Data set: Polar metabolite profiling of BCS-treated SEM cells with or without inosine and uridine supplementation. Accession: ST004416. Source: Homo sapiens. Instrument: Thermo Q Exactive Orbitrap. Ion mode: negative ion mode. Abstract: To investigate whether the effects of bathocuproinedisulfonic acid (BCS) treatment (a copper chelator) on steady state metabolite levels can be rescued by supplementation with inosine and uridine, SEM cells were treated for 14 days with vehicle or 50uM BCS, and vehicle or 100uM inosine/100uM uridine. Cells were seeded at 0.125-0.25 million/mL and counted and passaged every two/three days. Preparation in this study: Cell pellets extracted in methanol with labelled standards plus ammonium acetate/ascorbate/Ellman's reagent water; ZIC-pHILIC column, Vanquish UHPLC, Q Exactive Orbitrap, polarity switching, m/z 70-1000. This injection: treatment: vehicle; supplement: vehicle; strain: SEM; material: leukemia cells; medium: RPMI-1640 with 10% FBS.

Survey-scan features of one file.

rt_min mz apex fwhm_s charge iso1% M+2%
8.51 175.030 1.3e8 6 1 6 -
8.51 155.000 4.2e6 39 - - -
8.51 358.091 1.8e6 15 - - -
8.55 197.987 5.3e7 49 1 8 5
8.55 146.047 4.6e7 9 1 5 -
8.55 127.005 1.5e7 29 - - -
8.55 83.014 2.0e6 37 - - -
8.56 128.037 8.6e6 18 1 6 -
8.60 175.088 1.2e7 7 1 7 -
8.62 406.009 1.0e7 11 1 14 -
8.62 71.014 3.2e6 8 - - -
8.64 129.021 1.6e7 29 - - -
8.64 277.056 9.8e6 29 1 15 -
8.64 182.010 5.5e6 19 - - -
8.64 174.965 5.3e6 8 - - -
8.64 229.977 5.3e6 14 - - -
8.64 408.059 4.1e6 14 1 23 -
8.64 323.062 2.8e6 30 - - -
8.64 321.046 2.7e6 17 - - -
8.66 175.041 6.7e6 32 - - -
8.66 174.042 6.0e6 15 - - -
8.66 305.051 2.0e6 33 - - -
8.68 461.074 2.3e6 25 - - -
8.68 138.021 2.1e6 21 - - -
8.70 503.054 4.8e7 15 1 19 8
8.70 145.015 4.8e6 9 - - -
8.72 153.998 2.8e7 15 - - -
8.72 367.052 2.1e7 49 1 15 4
8.72 506.058 1.0e7 15 1 20 9
8.72 111.010 4.6e6 60 - - -
8.72 307.065 4.3e6 14 1 9 -
8.72 96.970 2.1e6 42 - - -
8.72 182.059 1.9e6 30 - - -
8.74 304.061 1.9e7 14 1 13 5
8.76 75.009 4.8e6 6 - - -
8.77 171.008 4.4e6 14 - - -
8.79 347.038 3.9e6 14 1 11 -
8.81 132.032 2.4e6 15 - - -
8.85 375.038 2.0e7 22 1 13 3
8.85 435.078 1.1e7 15 1 21 4
8.85 374.041 5.2e6 24 - - -
8.87 75.009 8.9e6 9 1 3 -
8.93 175.019 4.3e6 8 - - -
8.95 319.031 1.9e6 16 1 12 -
9.02 393.048 9.5e6 25 1 13 -
9.02 392.052 2.3e6 24 - - -
9.04 426.022 3.5e6 22 1 13 4
9.06 117.021 3.7e6 8 - - -
9.06 302.533 1.9e6 17 2 34 -
9.10 606.074 1.2e7 15 1 22 5
9.10 339.057 8.3e6 17 1 12 3
9.10 145.016 5.1e6 21 - - -
9.10 128.037 2.5e6 43 - - -
9.12 87.009 2.0e7 6 - - -
9.12 426.955 3.3e6 26 - - -
9.12 83.014 2.0e6 8 - - -
9.14 127.005 4.0e6 9 - - -
9.14 386.066 2.2e6 33 - - -
9.16 115.005 4.7e6 10 - - -
9.18 71.014 2.1e6 13 - - -
9.22 385.062 1.5e7 39 - - -
9.22 85.029 6.2e6 10 1 5 -
9.23 341.073 4.8e6 31 - - -
9.25 71.014 2.5e6 5 - - -
9.25 75.009 2.4e6 7 - - -
9.27 409.043 5.2e7 28 1 15 4
9.27 427.054 3.6e7 26 1 13 4
9.27 391.032 2.3e7 31 1 14 3
9.27 408.047 1.3e7 26 - - -
9.27 390.036 6.4e6 29 - - -
9.27 89.024 2.4e6 23 - - -
9.29 87.009 4.2e7 15 1 3 1
9.29 165.041 1.3e7 26 - - -
9.29 145.016 6.2e6 7 - - -
9.29 117.021 3.4e6 20 1 6 -
9.31 383.047 1.6e7 18 - - -
9.33 191.021 1.6e8 24 1 7 1
9.33 147.031 1.3e8 25 1 6 1
9.33 401.057 2.5e7 17 1 14 4
9.33 99.009 1.3e7 24 1 5 -
9.33 426.057 9.3e6 25 - - -
9.33 71.014 3.0e6 13 - - -
9.35 129.021 1.0e8 24 1 6 1
9.35 209.031 5.8e7 21 1 7 2
9.35 419.068 2.0e7 17 1 14 4
9.35 111.010 1.9e7 22 1 6 1
9.35 85.029 8.8e6 17 - - -
9.35 83.014 4.2e6 17 - - -
9.37 87.009 4.4e7 14 1 3 -
9.37 384.050 2.2e6 18 - - -
9.39 101.025 1.1e7 22 1 4 -
9.41 105.020 3.8e6 7 - - -
9.45 207.015 2.4e7 17 1 6 -
9.45 75.009 1.5e7 16 1 2 -
9.45 145.016 7.5e6 18 1 6 -
9.47 163.026 2.5e7 17 1 5 -
9.47 277.943 1.3e7 17 1 8 11
9.47 426.041 2.5e6 23 - - -
9.48 394.965 7.3e7 5 1 15 8
9.48 407.027 1.6e7 23 1 14 -
9.48 257.981 1.1e7 5 1 14 13
9.48 135.031 8.4e6 52 - - -
9.48 306.985 7.8e6 5 1 9 9
9.48 101.025 7.7e6 8 - - -
9.48 406.031 4.1e6 22 - - -
9.54 425.038 1.7e7 34 - - -
9.54 424.041 4.7e6 34 - - -
9.54 83.014 2.2e6 10 - - -
9.60 85.029 2.9e6 16 - - -
9.62 135.031 1.1e7 10 - - -
9.62 94.981 3.3e6 71 - - -
9.62 245.971 2.2e6 17 1 8 -
9.66 257.981 3.8e6 5 - - -
9.66 96.970 3.1e6 6 - - -
9.70 96.970 3.4e6 7 - - -
9.72 145.016 3.6e6 21 - - -
9.74 99.009 2.8e6 5 - - -
9.75 351.038 3.6e6 13 1 13 -
9.77 133.016 4.2e7 14 1 5 1
9.77 105.020 1.1e7 16 1 3 1
9.77 395.027 7.1e6 14 1 13 4
9.77 377.017 6.2e6 14 1 13 2
9.77 115.005 5.2e6 16 - - -
9.77 333.027 3.5e6 12 1 12 -
9.77 127.005 3.1e6 10 - - -
9.77 177.005 2.4e6 15 1 7 -
9.79 349.022 5.4e6 16 1 13 -
9.79 94.981 3.5e6 5 - - -
9.79 319.011 3.1e6 10 1 12 3
9.79 363.001 2.2e6 12 1 13 -
9.81 361.022 2.4e6 13 1 11 -
9.83 179.057 2.3e7 16 1 7 1
9.83 96.970 3.2e6 15 - - -
9.83 99.009 2.6e6 5 - - -
9.85 94.981 3.4e6 6 - - -
9.87 127.005 2.9e6 6 - - -
9.89 99.009 2.3e6 16 - - -
9.91 393.012 1.2e7 15 1 13 3
9.91 392.016 2.7e6 16 - - -
9.91 170.995 2.6e6 14 1 8 -
9.97 94.981 3.4e6 32 - - -
9.99 105.020 2.7e6 23 - - -
10.01 127.005 2.7e6 34 - - -
10.04 424.026 3.1e7 37 - - -
10.04 129.021 7.3e6 38 - - -
10.04 135.026 3.8e6 7 - - -
10.04 437.018 3.5e6 19 1 16 4
10.06 415.037 4.3e6 21 1 16 -
10.06 134.989 2.0e6 7 - - -
10.10 135.031 5.2e8 23 1 5 1
10.10 207.015 1.2e8 21 1 7 2
10.10 75.009 4.4e6 14 - - -
10.10 456.993 3.4e6 24 1 19 -
10.10 438.982 1.9e6 15 1 23 -
10.12 565.048 5.4e6 15 1 20 6
10.14 423.022 2.2e8 37 - - -
10.14 422.026 5.2e7 38 - - -
10.14 425.027 7.9e6 37 - - -
10.14 135.036 2.8e6 27 - - -
10.14 117.021 2.2e6 29 - - -
10.14 647.006 2.0e6 13 1 26 9
10.18 735.982 3.2e6 20 - - -
10.24 505.988 2.1e7 20 1 12 4
10.24 263.475 4.8e6 19 - - -
10.24 426.021 2.0e6 19 1 16 -
10.28 527.957 5.4e6 21 1 24 15
10.28 380.064 4.1e6 17 1 15 -
10.30 379.033 2.1e7 26 1 11 3
10.33 363.038 1.2e7 24 1 13 3
10.33 75.009 2.9e6 19 - - -
10.35 378.036 5.2e6 27 - - -
10.39 362.041 3.0e6 26 - - -
10.55 94.981 3.3e6 7 - - -
10.61 119.000 9.3e6 7 1 3 -
10.61 94.981 3.8e6 9 - - -
10.62 334.010 1.9e6 14 - - -
10.64 335.006 8.1e6 14 1 9 4
10.76 94.981 3.4e6 8 - - -
10.78 335.043 8.0e6 21 1 11 2
10.78 334.046 2.1e6 20 - - -
10.84 426.069 2.2e6 35 1 16 4
10.88 88.988 1.2e7 5 - - -
10.88 424.041 3.6e6 13 - - -
10.88 267.036 3.0e6 18 1 10 3
10.90 425.038 1.4e7 13 1 14 -
10.90 209.031 9.7e6 19 1 6 2
10.90 136.034 3.1e6 8 - - -
10.94 165.041 1.7e7 19 1 6 1
10.94 427.054 3.0e6 14 1 14 4
11.00 304.996 8.6e6 14 1 9 2
11.01 88.988 5.7e7 8 1 2 1
11.01 307.011 7.5e6 16 1 9 3
11.01 303.999 2.1e6 14 - - -
11.03 148.956 2.4e6 14 1 2 -
11.07 88.988 5.7e7 12 1 2 1
11.07 220.940 9.0e6 15 1 3 3
11.07 298.917 3.1e6 13 - - -
11.07 273.006 2.0e6 15 - - -
11.21 96.960 4.1e6 7 - - -
11.23 205.000 2.2e6 18 1 8 -
11.27 409.043 9.3e6 27 - - -
11.27 408.047 2.2e6 27 - - -
11.31 96.960 5.8e6 13 - - -
11.31 94.981 3.6e6 6 - - -
11.43 391.032 5.2e6 28 1 15 -
11.45 191.021 2.3e7 20 1 7 1
11.45 482.961 6.1e6 18 1 10 4
11.45 504.929 1.9e6 19 1 24 15
11.47 154.016 3.2e6 20 1 7 -
11.53 111.010 2.4e6 53 - - -
11.57 94.981 3.3e6 18 - - -
11.60 423.022 2.2e6 5 - - -
11.74 363.038 1.5e7 22 1 12 3
11.74 362.041 3.7e6 24 - - -
11.76 381.048 2.9e7 19 1 12 4
11.76 96.960 2.0e6 26 - - -
11.78 394.965 8.4e7 5 1 16 9
11.78 257.981 1.1e7 5 1 15 16
11.78 135.031 9.7e6 8 - - -
11.78 306.985 8.7e6 5 1 11 9
11.78 423.022 4.3e6 5 - - -
11.78 88.988 1.9e6 13 - - -
11.82 380.052 7.2e6 19 - - -
11.82 197.977 2.5e6 11 - - -
11.88 153.998 8.5e7 15 1 6 5
11.88 106.997 7.2e6 11 1 8 6
11.88 197.995 2.2e6 14 - - -
11.90 129.021 8.1e6 20 1 6 -
11.90 173.010 7.5e6 16 1 7 -
11.90 108.005 2.1e6 20 1 8 -
11.92 151.995 2.5e6 19 - - -
11.94 197.987 4.7e8 20 1 7 5
11.94 124.000 1.1e7 20 1 7 5
11.94 122.992 2.6e6 13 1 10 29
11.94 458.902 2.1e6 27 1 16 59
11.96 152.990 6.4e6 19 - - -
12.19 94.981 3.5e6 64 - - -
12.21 427.054 4.4e6 37 1 13 4
12.27 116.984 1.0e7 25 1 3 1
12.29 337.041 5.9e6 17 1 11 2
12.57 189.005 1.1e7 14 1 7 1
12.73 347.026 1.8e7 18 1 14 3
12.95 127.005 6.8e6 19 1 6 1
13.07 337.041 1.0e7 14 1 13 3
13.13 320.062 1.4e7 13 1 12 3
13.13 302.052 6.6e6 13 1 11 2
13.33 289.020 3.8e6 17 1 12 2
13.51 94.981 3.3e6 35 - - -
13.73 347.026 8.7e6 19 1 14 3
14.01 173.105 5.8e6 25 - - -
14.01 94.981 3.2e6 27 - - -
15.05 94.981 3.1e6 31 - - -
15.15 410.960 1.8e7 24 1 16 8
15.23 94.981 3.0e6 6 - - -
15.31 94.981 3.1e6 12 - - -
15.59 94.981 3.1e6 11 - - -
15.73 94.981 3.1e6 8 - - -
15.97 94.981 3.0e6 6 - - -
16.30 94.981 3.0e6 5 - - -
16.38 94.981 3.0e6 7 - - -
16.52 94.981 3.0e6 11 - - -
16.58 94.981 3.2e6 22 - - -
16.95 94.981 3.0e6 9 - - -
17.18 94.981 3.0e6 10 - - -
